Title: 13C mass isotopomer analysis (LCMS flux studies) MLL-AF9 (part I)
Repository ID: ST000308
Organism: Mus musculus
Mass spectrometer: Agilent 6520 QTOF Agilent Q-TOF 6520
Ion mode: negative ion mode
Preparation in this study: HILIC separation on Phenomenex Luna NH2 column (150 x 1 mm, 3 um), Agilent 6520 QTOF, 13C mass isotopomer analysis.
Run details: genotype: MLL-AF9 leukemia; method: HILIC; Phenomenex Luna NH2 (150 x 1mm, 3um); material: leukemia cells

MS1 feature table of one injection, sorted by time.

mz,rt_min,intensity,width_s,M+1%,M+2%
526.291,2.75,4.1e3,8,25,-
528.306,2.75,3.2e3,8,38,-
304.063,2.75,2.7e3,23,-,-
787.518,2.75,2.6e3,14,-,-
327.226,2.75,2.3e3,11,-,-
303.231,2.77,5.0e3,9,25,-
472.344,2.77,3.8e3,9,-,-
821.539,2.77,1.7e3,4,-,-
558.235,2.79,3.0e3,7,-,-
738.472,2.79,2.5e3,14,-,-
486.298,2.79,2.3e3,7,48,-
847.635,2.79,2.0e3,8,-,-
560.239,2.79,1.5e3,8,-,-
183.011,2.80,4.8e3,11,21,-
520.258,2.80,3.8e3,9,33,-
283.043,2.80,1.8e3,15,-,-
251.131,2.80,1.7e3,11,-,-
368.248,2.80,1.5e3,10,-,-
435.318,2.80,1.4e3,16,-,-
736.469,2.82,5.3e3,20,-,-
768.500,2.82,3.7e3,10,-,-
796.529,2.82,2.8e3,18,-,-
760.507,2.82,2.6e3,17,66,-
534.240,2.82,2.0e3,7,-,-
200.055,2.84,4.0e3,25,-,-
536.246,2.84,3.1e3,9,36,-
110.024,2.84,2.9e3,29,-,-
937.570,2.84,2.6e3,8,51,-
321.172,2.84,2.4e3,8,-,-
760.517,2.84,2.4e3,28,-,-
590.446,2.84,2.1e3,10,-,-
805.505,2.84,2.1e3,13,-,-
925.602,2.84,1.9e3,8,56,-
369.245,2.84,1.6e3,14,-,-
981.599,2.84,1.5e3,9,-,-
741.474,2.84,1.5e3,12,-,-
763.501,2.84,1.5e3,17,-,-
434.272,2.84,1.5e3,10,-,-
257.062,2.84,1.3e3,9,-,-
602.437,2.84,1.2e3,12,-,-
